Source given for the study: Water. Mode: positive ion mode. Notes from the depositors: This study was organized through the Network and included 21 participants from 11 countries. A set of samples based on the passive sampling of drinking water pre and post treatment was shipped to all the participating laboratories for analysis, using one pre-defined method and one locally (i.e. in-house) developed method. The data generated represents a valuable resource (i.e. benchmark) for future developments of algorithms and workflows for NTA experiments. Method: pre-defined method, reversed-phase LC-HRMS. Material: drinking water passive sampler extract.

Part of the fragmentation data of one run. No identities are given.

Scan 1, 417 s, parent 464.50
177.0422(100%)  179.0390(80%)  285.0415(36%)  181.0320(33%)  338.0483(30%)  340.0456(28%)  232.0420(26%)  287.0454(24%)  336.0492(23%)  283.0494(21%)

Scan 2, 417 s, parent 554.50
338.0483(100%)  177.0403(62%)  340.0456(61%)  285.0486(61%)  179.0390(55%)  283.0446(52%)  287.0382(44%)  285.0320(35%)  336.0466(35%)  339.0527(31%)

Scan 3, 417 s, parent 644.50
338.0431(100%)  340.0430(77%)  285.0415(60%)  393.0518(49%)  336.0518(49%)  339.0527(42%)  446.0445(40%)  179.0372(39%)  339.0397(38%)  287.0406(38%)

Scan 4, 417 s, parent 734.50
338.0483(100%)  340.0456(85%)  391.0493(65%)  336.0518(61%)  446.0504(56%)  393.0462(54%)  393.0518(53%)  444.0538(52%)  342.0409(44%)  448.0486(41%)

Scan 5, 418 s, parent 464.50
179.0369(100%)  177.0381(88%)  285.0388(36%)  338.0454(31%)  181.0336(25%)  340.0427(23%)  232.0460(20%)  283.0467(20%)  232.0374(20%)  287.0380(19%)

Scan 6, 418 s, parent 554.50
338.0532(100%)  177.0381(81%)  285.0436(75%)  340.0505(70%)  179.0369(61%)  336.0463(45%)  287.0427(40%)  283.0491(35%)  339.0498(35%)  342.0406(30%)

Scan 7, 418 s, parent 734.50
338.0480(100%)  340.0453(87%)  336.0489(64%)  391.0518(61%)  393.0487(60%)  446.0502(57%)  444.0565(53%)  448.0483(41%)  342.0432(40%)  285.0436(32%)

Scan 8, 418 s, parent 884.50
552.0590(100%)  553.0537(88%)  554.0593(80%)  606.0638(68%)  551.0619(66%)  607.0505(57%)  605.0677(51%)  446.0502(48%)  555.0558(41%)  608.0587(41%)

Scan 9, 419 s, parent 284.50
204.1554(100%)  202.1430(27%)  247.1600(26%)  247.1689(20%)  149.0192(19%)  201.1275(16%)  205.1644(15%)  71.0342(14%)  201.1355(14%)  203.1550(12%)

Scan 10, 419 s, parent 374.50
177.0403(100%)  179.0391(96%)  88.0599(49%)  71.0354(49%)  181.0339(26%)  73.0322(17%)  90.0593(15%)  285.0441(13%)  105.0889(12%)  338.0486(12%)

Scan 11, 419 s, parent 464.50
177.0403(100%)  179.0391(99%)  338.0486(38%)  285.0489(36%)  181.0396(30%)  88.0612(26%)  340.0485(24%)  287.0432(21%)  283.0472(21%)  232.0400(19%)

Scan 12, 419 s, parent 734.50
338.0460(100%)  340.0433(83%)  336.0495(64%)  391.0497(63%)  393.0494(58%)  446.0509(56%)  444.0512(53%)  444.0572(51%)  342.0412(43%)  448.0461(39%)

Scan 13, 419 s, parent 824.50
499.0578(100%)  446.0539(76%)  497.0526(70%)  444.0542(69%)  501.0513(61%)  338.0486(47%)  448.0431(37%)  391.0525(37%)  552.0533(35%)  393.0466(35%)

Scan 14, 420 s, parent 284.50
204.1576(100%)  202.1432(18%)  247.1647(16%)  201.1337(14%)  205.1626(13%)  203.1492(13%)  149.0228(9%)  71.0331(5%)  202.1552(5%)  186.1099(4%)

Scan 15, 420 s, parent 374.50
177.0424(100%)  179.0393(98%)  177.0387(89%)  179.0355(88%)  88.0614(42%)  71.0355(38%)  181.0360(33%)  181.0398(21%)  287.0411(17%)  73.0335(17%)

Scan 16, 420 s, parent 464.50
177.0424(100%)  179.0393(81%)  285.0420(29%)  338.0463(28%)  287.0411(22%)  283.0475(21%)  181.0379(20%)  340.0488(19%)  232.0402(17%)  88.0627(16%)

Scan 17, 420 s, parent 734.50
338.0463(100%)  340.0436(81%)  336.0523(57%)  446.0512(53%)  391.0500(53%)  393.0441(50%)  444.0516(48%)  342.0415(39%)  448.0494(38%)  285.0443(33%)

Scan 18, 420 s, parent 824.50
446.0512(100%)  444.0546(92%)  338.0489(87%)  391.0472(75%)  393.0497(70%)  340.0462(66%)  497.0562(64%)  499.0488(62%)  448.0494(55%)  336.0497(48%)

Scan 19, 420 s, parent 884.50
552.0637(100%)  553.0517(97%)  554.0506(89%)  606.0618(69%)  551.0599(68%)  607.0588(67%)  605.0587(56%)  446.0512(50%)  555.0438(44%)  445.0508(41%)

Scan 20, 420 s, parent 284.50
204.1575(100%)  247.1624(23%)  202.1371(19%)  203.1511(18%)  205.1604(16%)  201.1356(15%)  149.0210(11%)  71.0355(10%)  248.1657(6%)  186.1156(6%)

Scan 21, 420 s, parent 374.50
177.0423(100%)  179.0373(80%)  88.0613(59%)  71.0343(59%)  181.0340(28%)  105.0861(18%)  90.0553(16%)  73.0323(15%)  338.0513(14%)  283.0425(14%)

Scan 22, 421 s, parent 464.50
177.0423(100%)  179.0373(98%)  285.0442(39%)  338.0513(39%)  181.0340(34%)  287.0433(27%)  88.0627(25%)  340.0433(23%)  232.0401(22%)  283.0449(21%)

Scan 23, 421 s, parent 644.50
338.0487(100%)  340.0486(81%)  285.0465(56%)  339.0479(48%)  177.0405(37%)  391.0497(36%)  179.0392(36%)  287.0409(35%)  336.0521(33%)  393.0578(33%)

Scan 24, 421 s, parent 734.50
338.0461(100%)  340.0433(84%)  336.0495(64%)  446.0479(57%)  391.0525(54%)  393.0494(53%)  444.0513(50%)  342.0439(40%)  448.0491(37%)  285.0418(30%)

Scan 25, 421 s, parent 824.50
499.0578(100%)  497.0589(94%)  446.0509(92%)  444.0542(82%)  501.0544(75%)  552.0599(47%)  448.0521(47%)  391.0497(41%)  448.0401(41%)  605.0547(39%)

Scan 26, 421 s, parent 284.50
204.1556(100%)  204.1597(85%)  149.0211(21%)  247.1603(21%)  247.1669(20%)  202.1392(18%)  202.1432(17%)  203.1492(14%)  203.1532(14%)  205.1626(14%)

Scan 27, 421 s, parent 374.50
177.0406(100%)  179.0393(97%)  88.0628(39%)  71.0344(36%)  181.0341(30%)  285.0419(22%)  338.0488(15%)  90.0594(13%)  232.0359(12%)  283.0498(12%)

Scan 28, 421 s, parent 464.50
179.0393(100%)  177.0443(93%)  285.0419(39%)  181.0360(35%)  338.0462(32%)  340.0513(29%)  283.0498(28%)  287.0410(26%)  71.0356(26%)  340.0383(26%)

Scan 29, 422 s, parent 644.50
338.0462(100%)  340.0435(72%)  285.0467(45%)  339.0454(43%)  177.0406(42%)  393.0468(41%)  391.0527(39%)  179.0393(37%)  446.0540(33%)  287.0434(32%)

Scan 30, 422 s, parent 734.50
338.0462(100%)  340.0435(88%)  336.0497(68%)  391.0499(67%)  446.0481(61%)  444.0514(58%)  393.0468(57%)  342.0414(42%)  448.0463(40%)  285.0419(34%)

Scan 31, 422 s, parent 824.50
499.0517(100%)  446.0481(90%)  444.0544(77%)  497.0559(75%)  501.0451(60%)  391.0471(48%)  448.0433(46%)  393.0440(43%)  338.0488(40%)  340.0409(31%)

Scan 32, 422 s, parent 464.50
177.0411(100%)  179.0399(88%)  285.0498(40%)  287.0442(35%)  181.0347(34%)  338.0419(28%)  340.0469(27%)  283.0458(26%)  232.0451(24%)  336.0505(23%)

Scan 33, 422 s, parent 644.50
338.0471(100%)  340.0417(94%)  285.0474(56%)  287.0418(44%)  339.0489(44%)  179.0380(41%)  391.0480(38%)  336.0557(37%)  177.0448(36%)  393.0449(35%)

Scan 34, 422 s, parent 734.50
338.0471(100%)  340.0443(80%)  336.0505(62%)  391.0508(60%)  393.0477(60%)  446.0491(53%)  444.0524(45%)  342.0423(40%)  448.0473(38%)  285.0450(31%)

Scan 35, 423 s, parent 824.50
499.0528(100%)  446.0491(96%)  444.0584(91%)  497.0602(78%)  501.0526(68%)  393.0449(57%)  448.0562(50%)  391.0452(48%)  338.0522(47%)  552.0579(43%)

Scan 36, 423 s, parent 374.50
177.0408(100%)  179.0377(85%)  71.0357(68%)  88.0629(55%)  181.0363(24%)  73.0325(19%)  90.0583(18%)  105.0893(13%)  338.0492(13%)  285.0446(12%)

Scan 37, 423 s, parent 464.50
177.0408(100%)  179.0396(90%)  285.0470(34%)  338.0492(31%)  181.0344(27%)  340.0438(26%)  283.0501(24%)  336.0500(21%)  88.0603(20%)  287.0438(20%)

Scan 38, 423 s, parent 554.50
338.0466(100%)  177.0427(78%)  179.0396(77%)  340.0464(74%)  285.0422(66%)  287.0414(61%)  336.0526(58%)  283.0430(43%)  446.0425(41%)  393.0528(38%)

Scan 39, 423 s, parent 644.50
338.0440(100%)  340.0438(83%)  285.0446(57%)  339.0458(46%)  391.0531(42%)  177.0427(39%)  393.0472(39%)  337.0514(38%)  446.0515(38%)  179.0415(34%)

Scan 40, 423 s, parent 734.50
338.0466(100%)  340.0438(81%)  336.0500(64%)  391.0503(60%)  393.0472(57%)  446.0485(55%)  444.0548(53%)  342.0418(40%)  448.0467(40%)  285.0446(34%)

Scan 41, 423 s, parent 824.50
446.0455(100%)  499.0553(95%)  444.0607(91%)  497.0626(73%)  552.0605(71%)  551.0534(64%)  391.0447(64%)  501.0424(62%)  338.0440(62%)  393.0472(56%)

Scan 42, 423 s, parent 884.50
552.0572(100%)  553.0552(88%)  554.0574(87%)  551.0534(71%)  607.0590(60%)  606.0654(57%)  605.0588(54%)  555.0472(53%)  446.0515(49%)  445.0540(48%)

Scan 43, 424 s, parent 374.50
177.0409(100%)  179.0378(89%)  177.0446(87%)  71.0346(48%)  88.0617(43%)  71.0382(33%)  181.0364(28%)  181.0383(28%)  181.0307(26%)  90.0570(20%)

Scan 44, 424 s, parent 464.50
179.0396(100%)  177.0427(94%)  285.0446(39%)  338.0492(37%)  181.0345(31%)  340.0438(27%)  287.0414(24%)  283.0478(22%)  232.0448(20%)  336.0448(17%)

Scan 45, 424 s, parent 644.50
338.0492(100%)  340.0386(72%)  339.0484(60%)  393.0555(53%)  391.0502(45%)  285.0446(41%)  177.0409(40%)  336.0500(39%)  446.0514(37%)  337.0463(34%)

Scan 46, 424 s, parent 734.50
338.0466(100%)  340.0438(79%)  336.0500(62%)  446.0484(58%)  393.0471(56%)  391.0502(55%)  444.0547(51%)  448.0496(39%)  342.0392(38%)  342.0444(36%)

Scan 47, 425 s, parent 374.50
177.0392(100%)  179.0380(94%)  71.0334(52%)  88.0630(48%)  181.0366(30%)  285.0404(19%)  73.0326(18%)  90.0584(17%)  105.0880(16%)  338.0446(14%)

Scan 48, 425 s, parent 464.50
177.0430(100%)  179.0380(98%)  181.0366(41%)  285.0475(33%)  338.0498(30%)  232.0409(25%)  338.0369(24%)  340.0497(24%)  283.0459(24%)  287.0443(24%)

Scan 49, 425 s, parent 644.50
338.0498(100%)  340.0419(77%)  391.0539(62%)  285.0499(60%)  179.0380(48%)  393.0452(45%)  339.0490(43%)  177.0392(41%)  336.0507(34%)  444.0439(34%)

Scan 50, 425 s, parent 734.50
338.0472(100%)  340.0445(79%)  391.0511(58%)  336.0533(53%)  444.0558(50%)  393.0480(50%)  446.0495(50%)  448.0476(40%)  342.0424(37%)  499.0532(26%)

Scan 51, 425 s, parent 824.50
446.0554(100%)  499.0564(98%)  444.0587(96%)  446.0495(94%)  444.0528(93%)  497.0574(84%)  501.0562(70%)  501.0498(69%)  448.0506(60%)  391.0567(57%)

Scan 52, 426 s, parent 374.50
177.0410(100%)  179.0398(96%)  88.0617(65%)  71.0358(56%)  181.0346(30%)  73.0314(24%)  105.0880(21%)  90.0597(20%)  285.0475(15%)  338.0419(15%)

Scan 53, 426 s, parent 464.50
177.0429(100%)  179.0379(100%)  285.0450(40%)  338.0497(34%)  340.0470(25%)  181.0327(25%)  287.0418(23%)  336.0505(22%)  283.0458(21%)  232.0408(17%)

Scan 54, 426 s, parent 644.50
338.0523(100%)  340.0444(78%)  285.0450(45%)  339.0515(38%)  393.0478(35%)  177.0429(33%)  287.0442(30%)  179.0360(29%)  391.0509(28%)  337.0494(27%)

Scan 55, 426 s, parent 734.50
338.0471(100%)  340.0444(78%)  446.0493(61%)  391.0509(58%)  336.0505(57%)  444.0556(56%)  393.0506(54%)  448.0445(39%)  342.0423(36%)  499.0530(33%)

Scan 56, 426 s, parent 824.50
446.0522(100%)  499.0530(86%)  444.0556(81%)  446.0582(78%)  497.0604(69%)  497.0541(64%)  501.0465(61%)  391.0537(52%)  393.0478(48%)  338.0445(45%)

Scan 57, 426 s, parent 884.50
552.0615(100%)  553.0496(97%)  554.0551(80%)  607.0532(78%)  446.0493(73%)  606.0527(68%)  551.0544(68%)  605.0669(66%)  499.0530(56%)  555.0583(54%)

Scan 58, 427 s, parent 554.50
338.0469(100%)  285.0449(72%)  179.0396(71%)  340.0442(71%)  177.0409(60%)  287.0392(45%)  336.0504(44%)  391.0536(44%)  283.0504(38%)  391.0424(36%)

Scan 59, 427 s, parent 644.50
338.0469(100%)  340.0468(74%)  285.0473(52%)  393.0505(49%)  339.0461(48%)  179.0396(46%)  391.0480(43%)  336.0556(43%)  446.0551(37%)  177.0409(32%)

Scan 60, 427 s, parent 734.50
338.0469(100%)  340.0442(84%)  336.0504(66%)  391.0536(60%)  393.0477(55%)  446.0521(52%)  444.0584(49%)  448.0473(38%)  342.0448(37%)  285.0449(30%)

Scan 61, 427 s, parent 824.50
499.0529(100%)  497.0602(87%)  446.0521(75%)  501.0526(72%)  444.0554(71%)  552.0614(51%)  550.0581(45%)  391.0563(42%)  338.0521(42%)  605.0598(38%)

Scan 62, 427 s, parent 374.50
177.0406(100%)  179.0394(92%)  71.0355(79%)  88.0614(61%)  181.0342(32%)  90.0594(22%)  285.0492(21%)  73.0324(18%)  283.0428(14%)  285.0373(14%)

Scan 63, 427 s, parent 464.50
179.0394(100%)  177.0425(99%)  285.0468(50%)  338.0541(35%)  340.0436(33%)  181.0380(31%)  287.0388(31%)  232.0424(28%)  283.0475(26%)  71.0355(18%)

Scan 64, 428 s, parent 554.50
338.0438(100%)  177.0425(79%)  340.0462(76%)  285.0468(74%)  179.0375(70%)  336.0498(54%)  287.0411(44%)  283.0404(43%)  342.0442(34%)  444.0486(31%)

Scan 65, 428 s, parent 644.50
338.0490(100%)  340.0462(62%)  285.0420(47%)  391.0529(45%)  339.0482(34%)  393.0554(34%)  446.0483(31%)  336.0498(29%)  179.0356(27%)  444.0546(26%)

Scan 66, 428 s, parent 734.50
338.0464(100%)  340.0462(87%)  336.0524(66%)  391.0529(62%)  393.0470(61%)  446.0483(57%)  444.0546(52%)  342.0416(45%)  448.0495(39%)  285.0444(33%)

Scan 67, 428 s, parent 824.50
499.0519(100%)  446.0543(81%)  497.0562(77%)  444.0576(75%)  501.0548(61%)  338.0464(46%)  448.0495(42%)  393.0470(42%)  552.0570(41%)  605.0587(41%)

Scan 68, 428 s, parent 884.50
552.0537(100%)  553.0550(82%)  554.0540(72%)  551.0599(65%)  607.0588(53%)  555.0504(47%)  446.0483(46%)  605.0552(42%)  471.5547(41%)  499.0519(41%)

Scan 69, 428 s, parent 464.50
177.0405(100%)  179.0374(88%)  285.0420(43%)  338.0489(35%)  181.0360(33%)  283.0522(29%)  340.0461(28%)  287.0411(28%)  283.0427(26%)  88.0627(20%)

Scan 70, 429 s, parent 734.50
338.0463(100%)  340.0435(82%)  336.0523(62%)  391.0500(60%)  446.0512(58%)  444.0515(54%)  393.0497(49%)  342.0441(37%)  448.0494(37%)  285.0443(31%)

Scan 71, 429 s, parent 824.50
446.0482(100%)  444.0515(87%)  499.0582(87%)  497.0529(75%)  501.0548(68%)  391.0500(58%)  338.0489(52%)  448.0524(52%)  393.0497(47%)  340.0461(37%)

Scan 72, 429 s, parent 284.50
242.2839(100%)  242.2795(96%)  142.1561(70%)  149.0195(43%)  149.0247(37%)  243.2817(30%)  243.2861(28%)  186.2197(23%)  100.1104(18%)  100.1076(18%)

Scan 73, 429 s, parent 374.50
179.0394(100%)  177.0425(91%)  88.0628(56%)  71.0345(48%)  181.0381(28%)  73.0325(20%)  90.0582(17%)  105.0878(17%)  285.0421(16%)  232.0403(12%)

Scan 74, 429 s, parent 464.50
177.0407(100%)  179.0376(94%)  285.0421(35%)  181.0343(34%)  338.0464(34%)  285.0563(28%)  340.0410(26%)  232.0403(22%)  283.0475(22%)  287.0388(21%)

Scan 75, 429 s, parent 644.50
338.0490(100%)  340.0410(82%)  339.0456(54%)  393.0526(42%)  391.0556(39%)  285.0421(39%)  336.0472(37%)  337.0538(34%)  446.0572(34%)  287.0436(32%)

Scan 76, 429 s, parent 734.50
338.0464(100%)  340.0436(87%)  391.0500(61%)  393.0469(58%)  446.0512(57%)  444.0516(55%)  336.0498(55%)  448.0494(36%)  342.0442(35%)  499.0550(29%)

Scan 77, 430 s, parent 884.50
552.0569(100%)  553.0549(91%)  605.0585(80%)  554.0605(78%)  606.0547(76%)  607.0621(75%)  551.0631(58%)  555.0503(54%)  608.0565(48%)  445.0538(46%)

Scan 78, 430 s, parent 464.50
177.0445(100%)  179.0395(87%)  285.0422(42%)  181.0362(35%)  338.0543(35%)  287.0437(31%)  340.0438(27%)  283.0477(23%)  232.0404(20%)  71.0356(20%)

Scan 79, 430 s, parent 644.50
338.0491(100%)  340.0464(73%)  285.0446(51%)  393.0415(42%)  177.0407(40%)  339.0431(38%)  179.0376(33%)  391.0558(32%)  446.0515(31%)  336.0500(30%)

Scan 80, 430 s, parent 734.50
338.0465(100%)  340.0438(83%)  391.0502(62%)  336.0500(61%)  446.0515(54%)  393.0499(53%)  444.0548(46%)  342.0417(42%)  285.0446(38%)  448.0497(35%)

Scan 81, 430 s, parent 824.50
499.0553(100%)  497.0564(93%)  446.0485(80%)  444.0518(73%)  501.0487(62%)  338.0439(38%)  552.0572(38%)  448.0497(38%)  391.0558(35%)  551.0601(32%)

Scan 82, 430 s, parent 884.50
552.0539(100%)  553.0618(84%)  553.0519(82%)  554.0541(77%)  552.0638(76%)  551.0667(63%)  606.0655(63%)  446.0544(62%)  446.0455(61%)  554.0475(60%)

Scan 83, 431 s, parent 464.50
177.0424(100%)  179.0375(91%)  285.0467(41%)  181.0341(34%)  338.0514(31%)  232.0402(28%)  340.0408(28%)  283.0474(27%)  287.0434(25%)  230.0441(22%)

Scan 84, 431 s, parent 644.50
338.0462(100%)  340.0434(80%)  391.0526(45%)  285.0443(45%)  177.0387(41%)  339.0453(41%)  179.0375(39%)  393.0439(37%)  446.0480(36%)  337.0484(31%)

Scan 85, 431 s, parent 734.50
338.0462(100%)  340.0434(88%)  336.0496(61%)  391.0498(59%)  393.0467(59%)  446.0480(56%)  444.0543(51%)  342.0388(39%)  448.0462(35%)  285.0443(32%)

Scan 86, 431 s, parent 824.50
499.0484(100%)  446.0510(86%)  444.0543(84%)  497.0621(81%)  501.0482(67%)  391.0526(50%)  393.0467(50%)  605.0582(49%)  338.0462(49%)  448.0492(45%)

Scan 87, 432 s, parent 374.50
177.0445(100%)  179.0395(86%)  71.0357(77%)  88.0602(63%)  181.0362(35%)  90.0582(25%)  73.0325(21%)  105.0893(19%)  338.0490(18%)  101.0583(13%)

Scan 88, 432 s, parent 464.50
177.0407(100%)  179.0376(91%)  285.0493(33%)  181.0343(25%)  338.0516(22%)  340.0463(21%)  283.0500(20%)  287.0388(18%)  232.0404(17%)  88.0629(16%)

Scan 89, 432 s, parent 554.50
338.0464(100%)  177.0426(72%)  340.0489(66%)  179.0395(54%)  285.0445(51%)  287.0388(45%)  283.0452(42%)  336.0550(38%)  342.0442(28%)  391.0529(27%)

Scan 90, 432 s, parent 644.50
338.0490(100%)  340.0463(63%)  285.0469(42%)  393.0526(36%)  177.0445(34%)  391.0473(34%)  339.0404(33%)  336.0472(32%)  179.0395(29%)  444.0576(28%)

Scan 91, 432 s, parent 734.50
338.0464(100%)  340.0437(89%)  336.0498(62%)  391.0501(59%)  444.0546(56%)  446.0513(55%)  393.0470(54%)  342.0416(43%)  448.0494(38%)  285.0445(34%)

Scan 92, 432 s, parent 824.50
499.0550(100%)  446.0483(84%)  444.0546(79%)  497.0593(75%)  501.0516(64%)  448.0494(50%)  393.0470(44%)  391.0529(38%)  338.0490(36%)  552.0536(33%)

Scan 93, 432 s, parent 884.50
552.0602(100%)  553.0616(88%)  554.0505(79%)  551.0598(62%)  446.0542(56%)  606.0582(56%)  605.0620(56%)  607.0552(55%)  555.0504(49%)  499.0582(49%)

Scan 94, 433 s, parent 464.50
177.0407(100%)  179.0395(83%)  285.0445(33%)  181.0362(29%)  338.0516(25%)  287.0461(24%)  340.0411(22%)  232.0404(18%)  283.0500(18%)  88.0628(16%)

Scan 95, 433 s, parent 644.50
338.0490(100%)  340.0411(89%)  285.0421(57%)  339.0431(50%)  391.0558(45%)  336.0499(44%)  177.0407(43%)  393.0415(34%)  446.0514(34%)  179.0376(32%)

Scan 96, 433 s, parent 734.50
338.0464(100%)  340.0437(90%)  336.0499(69%)  391.0502(58%)  446.0514(57%)  393.0471(57%)  444.0517(54%)  342.0417(42%)  448.0496(39%)  285.0445(36%)

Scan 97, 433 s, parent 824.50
499.0552(100%)  446.0484(96%)  444.0517(83%)  497.0594(78%)  501.0518(68%)  448.0526(48%)  391.0529(45%)  393.0415(40%)  338.0464(39%)  340.0489(31%)

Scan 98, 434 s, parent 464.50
177.0427(100%)  179.0415(99%)  285.0446(43%)  338.0490(41%)  283.0453(32%)  340.0411(30%)  181.0325(30%)  287.0437(29%)  232.0426(24%)  230.0401(21%)

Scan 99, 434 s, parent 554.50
338.0439(100%)  340.0437(84%)  179.0396(69%)  177.0408(69%)  285.0493(66%)  336.0525(52%)  287.0389(49%)  391.0417(46%)  393.0414(43%)  283.0500(40%)

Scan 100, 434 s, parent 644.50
338.0542(100%)  340.0411(78%)  285.0469(60%)  339.0482(44%)  393.0442(40%)  177.0408(40%)  391.0473(39%)  179.0377(38%)  336.0525(35%)  444.0516(33%)

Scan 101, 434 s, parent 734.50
338.0464(100%)  340.0437(91%)  391.0501(65%)  393.0498(64%)  336.0499(62%)  446.0512(58%)  444.0546(53%)  342.0417(43%)  448.0494(40%)  285.0446(32%)

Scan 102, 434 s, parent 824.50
444.0546(100%)  446.0482(98%)  499.0550(91%)  497.0592(82%)  501.0516(68%)  393.0470(56%)  338.0464(54%)  391.0473(51%)  448.0554(49%)  552.0601(34%)

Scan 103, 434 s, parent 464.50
177.0414(100%)  179.0383(94%)  285.0475(48%)  338.0471(35%)  340.0417(35%)  181.0350(31%)  232.0368(24%)  287.0395(21%)  283.0435(21%)  336.0583(21%)

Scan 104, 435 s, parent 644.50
338.0522(100%)  340.0469(69%)  285.0452(58%)  339.0437(50%)  177.0414(47%)  179.0440(47%)  391.0507(46%)  393.0476(40%)  336.0505(35%)  283.0483(35%)

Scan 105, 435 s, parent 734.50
338.0471(100%)  340.0443(84%)  391.0479(63%)  446.0489(62%)  393.0476(59%)  336.0479(59%)  444.0522(50%)  448.0471(40%)  342.0397(40%)  285.0428(33%)

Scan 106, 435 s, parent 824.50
499.0587(100%)  497.0598(89%)  444.0522(79%)  501.0554(73%)  446.0548(71%)  448.0530(38%)  503.0465(33%)  552.0607(33%)  605.0555(32%)  550.0542(32%)

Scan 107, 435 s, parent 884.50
552.0574(100%)  553.0521(98%)  554.0510(71%)  551.0537(70%)  606.0621(70%)  605.0486(65%)  446.0578(56%)  445.0544(55%)  607.0522(53%)  608.0569(52%)

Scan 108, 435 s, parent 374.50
177.0428(100%)  179.0378(87%)  88.0616(45%)  71.0345(41%)  181.0326(23%)  105.0864(17%)  73.0325(16%)  285.0449(16%)  90.0596(15%)  338.0470(15%)

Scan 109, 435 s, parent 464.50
179.0397(100%)  177.0428(85%)  285.0473(40%)  181.0345(37%)  338.0470(34%)  340.0390(30%)  283.0504(25%)  287.0393(25%)  336.0504(23%)  232.0385(22%)

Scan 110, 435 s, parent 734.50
338.0470(100%)  340.0443(87%)  391.0508(67%)  336.0504(62%)  446.0491(59%)  393.0449(59%)  444.0524(54%)  342.0422(46%)  448.0503(40%)  285.0449(35%)

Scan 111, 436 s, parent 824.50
446.0521(100%)  499.0466(94%)  497.0571(92%)  444.0495(86%)  501.0558(67%)  448.0503(54%)  391.0508(50%)  338.0496(40%)  503.0501(39%)  393.0505(38%)

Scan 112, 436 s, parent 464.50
179.0398(100%)  177.0410(90%)  285.0499(40%)  338.0420(31%)  181.0346(31%)  340.0471(28%)  287.0443(26%)  232.0430(25%)  283.0458(24%)  230.0426(23%)

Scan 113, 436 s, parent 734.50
338.0472(100%)  340.0445(84%)  336.0506(58%)  446.0494(57%)  391.0510(57%)  393.0479(52%)  444.0527(51%)  342.0398(38%)  448.0446(36%)  285.0451(29%)

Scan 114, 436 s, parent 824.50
499.0563(100%)  497.0574(82%)  446.0494(63%)  444.0557(62%)  501.0561(58%)  552.0551(46%)  605.0602(37%)  448.0446(35%)  551.0579(34%)  550.0584(31%)

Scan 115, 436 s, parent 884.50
552.0583(100%)  553.0530(95%)  554.0586(70%)  551.0646(65%)  606.0598(61%)  607.0603(52%)  605.0567(51%)  555.0584(49%)  608.0582(42%)  579.5555(34%)

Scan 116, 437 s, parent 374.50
177.0411(100%)  179.0399(100%)  88.0617(56%)  71.0346(46%)  181.0404(26%)  105.0894(19%)  73.0350(19%)  285.0404(18%)  90.0610(16%)  338.0472(14%)

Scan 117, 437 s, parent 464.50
179.0399(100%)  177.0411(93%)  285.0452(37%)  181.0328(29%)  338.0472(28%)  287.0467(25%)  232.0387(22%)  340.0419(22%)  283.0459(21%)  88.0630(18%)

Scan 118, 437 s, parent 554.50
338.0524(100%)  177.0448(85%)  179.0399(77%)  340.0419(74%)  285.0452(63%)  336.0507(44%)  393.0508(44%)  287.0443(39%)  283.0530(39%)  391.0483(35%)
